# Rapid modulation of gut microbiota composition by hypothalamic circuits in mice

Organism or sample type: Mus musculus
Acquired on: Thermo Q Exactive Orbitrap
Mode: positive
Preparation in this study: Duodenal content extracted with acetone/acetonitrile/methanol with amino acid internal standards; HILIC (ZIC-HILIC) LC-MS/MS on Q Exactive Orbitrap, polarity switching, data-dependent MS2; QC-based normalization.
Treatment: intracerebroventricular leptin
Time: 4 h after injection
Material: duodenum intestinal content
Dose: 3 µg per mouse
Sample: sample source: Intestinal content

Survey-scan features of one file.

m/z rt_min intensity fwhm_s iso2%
126.1026 19.20 2.2e6 19 -
83.0604 19.25 4.1e7 16 -
95.0604 19.30 3.9e6 19 -
90.0915 19.41 4.2e6 26 -
188.1758 19.46 2.6e6 16 -
90.0550 19.68 1.1e7 19 -
81.0448 19.79 1.2e7 74 -
95.0604 19.79 4.1e6 35 -
166.0863 20.00 3.8e6 106 -
112.0870 20.00 2.8e6 16 -
90.0550 20.21 8.7e6 35 -
64.0160 20.27 2.6e6 116 -
100.0757 20.27 2.3e6 45 -
105.0424 20.32 2.3e6 244 -
83.0604 20.53 4.6e7 68 -
95.0604 20.53 3.9e6 29 -
167.0128 20.53 3.1e6 45 -
64.0160 20.53 2.8e6 26 -
118.0863 20.59 4.9e6 106 -
81.0448 21.02 1.2e7 19 -
95.0604 21.02 4.0e6 16 -
90.0914 21.39 5.0e6 45 -
83.0604 21.50 3.9e7 22 -
90.0550 21.50 6.3e6 39 -
95.0604 21.50 4.0e6 29 -
118.0862 21.55 4.2e6 29 -
166.0863 21.55 3.5e6 29 -
83.0604 21.66 3.9e7 13 -
95.0604 21.71 4.2e6 32 -
64.0160 21.71 2.9e6 42 -
132.1019 21.77 5.0e7 13 -
83.0604 21.77 4.8e7 22 -
90.0550 21.77 4.8e7 13 -
118.0862 21.77 1.7e7 13 11
116.0706 21.77 1.6e7 13 -
166.0862 21.77 1.0e7 16 -
76.0394 21.77 6.8e6 13 -
150.0583 21.77 5.7e6 13 -
120.0655 21.77 3.5e6 13 -
139.1190 21.77 3.1e6 13 -
89.1073 21.77 2.7e6 19 -
122.0843 21.77 2.5e6 10 -
72.0809 21.77 2.3e6 16 -
83.0604 21.98 4.3e7 29 -
90.0550 22.20 5.2e6 19 -
81.0448 22.25 1.2e7 39 -
90.0550 22.31 1.3e7 19 -
151.0615 22.31 3.8e6 180 -
137.0458 22.31 2.6e6 48 -
81.0449 22.52 9.4e6 16 -
132.1019 22.58 8.4e6 20 -
151.0614 22.58 2.8e6 20 -
95.0604 22.63 4.1e6 19 -
132.1019 22.79 5.5e6 35 -
151.0614 22.90 2.9e6 32 -
81.0448 23.06 1.1e7 29 -
83.0604 23.11 4.2e7 42 -
100.0757 23.11 2.2e6 84 -
81.0448 23.38 9.8e6 13 -
64.0160 23.49 2.5e6 16 -
83.0604 23.60 4.6e7 42 -
132.1019 23.60 2.5e7 13 -
118.0862 23.60 1.5e7 13 -
81.0448 23.60 1.2e7 32 -
116.0705 23.60 5.7e6 13 -
90.0913 23.60 5.5e6 45 -
95.0604 23.60 4.2e6 51 -
105.0423 23.60 2.4e6 84 -
139.1190 23.60 2.2e6 13 -
84.0638 23.86 2.1e6 13 -
95.0604 24.08 4.3e6 39 -
151.0614 24.19 3.5e6 87 -
83.0604 24.24 4.0e7 32 -
81.0448 24.24 1.1e7 13 -
116.0705 24.62 3.5e6 45 -
90.0913 24.78 5.5e6 22 -
83.0604 24.88 5.2e7 42 -
81.0448 24.88 1.3e7 48 -
95.0604 24.88 4.9e6 38 -
81.0448 25.26 1.4e7 16 -
81.0448 25.36 1.4e7 13 -
83.0604 25.64 6.4e7 36 -
132.1018 25.69 2.4e8 13 -
90.0549 25.69 1.6e8 13 -
114.0662 25.69 1.1e8 19 -
118.0861 25.69 8.8e7 13 6
116.0705 25.69 5.1e7 13 -
166.0861 25.69 3.4e7 13 -
150.0583 25.69 1.4e7 13 -
122.0843 25.69 1.1e7 13 -
120.0654 25.69 8.4e6 13 -
104.0705 25.69 8.3e6 10 1
124.1000 25.69 8.2e6 13 -
151.0614 25.69 6.9e6 23 -
86.0964 25.69 5.8e6 13 -
72.0808 25.69 5.2e6 13 -
137.0457 25.69 4.4e6 52 -
138.0912 25.69 3.9e6 13 -
62.0603 25.69 3.8e6 13 -
123.0552 25.69 3.0e6 16 -
136.0617 25.69 2.6e6 23 -
176.1134 25.69 2.4e6 13 -
156.0720 25.69 2.4e6 13 -
146.0811 25.69 2.3e6 13 -
95.0604 25.74 6.4e6 36 -
64.0160 25.74 3.5e6 29 -
105.0423 25.74 2.7e6 209 -
90.0913 25.85 6.4e6 52 -
100.0757 26.12 3.3e6 187 -
151.0614 26.17 3.7e6 19 -
95.0603 26.33 6.6e6 13 -
83.0604 26.81 6.1e7 13 -
81.0448 26.81 1.8e7 38 -
95.0604 26.81 7.1e6 29 -
151.0614 26.81 4.5e6 32 -
83.0604 26.97 6.1e7 26 -
132.1019 27.03 6.7e6 35 -
90.0550 27.03 5.0e6 48 -
151.0614 27.03 4.3e6 65 -
81.0448 27.29 1.9e7 16 -
84.0637 27.35 3.3e6 35 -
81.0448 27.40 1.7e7 13 -
83.0604 27.56 4.9e7 16 -
83.0604 27.67 7.3e7 26 -
81.0448 27.94 1.9e7 36 -
95.0603 27.94 8.4e6 93 -
90.0913 28.05 6.4e6 87 -
132.1019 28.10 6.1e6 61 -
151.0614 28.10 3.6e6 32 -
116.0706 28.10 2.2e6 87 -
84.0807 28.26 3.0e6 22 -
83.0603 28.37 9.6e7 39 -
83.0604 28.53 9.9e7 16 -
90.0550 28.53 3.7e6 32 -
95.0603 28.58 7.8e6 26 -
81.0448 28.64 1.8e7 13 2
132.1019 28.64 6.3e6 39 -
114.0662 28.74 1.9e7 16 -
95.0603 28.74 8.0e6 29 -
84.0807 28.74 4.1e6 35 -
81.0448 28.80 1.8e7 77 -
83.0603 29.01 1.2e8 32 -
90.0913 29.01 6.0e6 113 -
114.0662 29.06 1.7e7 13 -
84.0807 29.06 4.4e6 13 -
151.0614 29.06 3.4e6 51 -
116.0706 29.06 2.3e6 39 -
130.0862 29.06 2.2e6 23 -
83.0604 29.12 1.2e8 51 -
84.0807 29.33 4.2e6 16 -
151.0614 29.44 2.9e6 48 -
116.0706 29.44 2.1e6 32 -
95.0603 29.65 7.6e6 87 -
132.1019 29.65 5.5e6 61 -
84.0637 29.70 3.9e6 68 -
83.0603 29.92 6.6e7 42 -
130.0862 30.08 2.5e6 42 -
116.0705 30.08 2.1e6 29 -
81.0448 30.24 1.6e7 36 -
90.0549 30.24 3.6e6 42 -
151.0614 30.24 2.8e6 29 -
83.0603 30.46 5.7e7 26 -
81.0448 30.67 1.6e7 19 -
132.1019 30.67 5.6e6 55 -
90.0913 30.67 4.7e6 74 -
90.0550 30.67 3.7e6 42 -
130.0862 30.67 2.6e6 55 -
116.0706 30.67 2.2e6 55 -
83.0604 30.78 5.8e7 71 -
81.0448 30.83 1.5e7 42 -
81.0448 30.94 1.4e7 10 -
144.9821 31.00 2.2e6 135 -
90.0550 31.10 3.5e6 16 -
132.1019 31.16 5.3e6 29 -
130.0862 31.16 2.6e6 32 -
81.0448 31.48 1.5e7 13 -
81.0448 31.70 1.6e7 23 -
132.1019 31.70 5.4e6 19 -
144.9821 31.70 2.9e6 48 -
151.0614 31.70 2.9e6 19 -
84.0637 31.86 2.7e6 42 -
90.0550 31.91 3.8e6 68 -
130.0863 31.91 2.7e6 55 -
81.0448 31.96 1.6e7 55 -
132.1019 31.96 5.3e6 42 -
144.9821 31.96 3.1e6 42 -
151.0614 31.96 2.9e6 19 -
90.0914 32.02 4.4e6 19 -
83.0604 32.07 5.2e7 23 -
151.0614 32.34 2.7e6 23 -
132.1018 32.82 5.3e6 19 -
151.0614 32.82 2.9e6 19 -
130.0862 32.82 2.6e6 23 -
83.0604 32.88 5.4e7 19 -
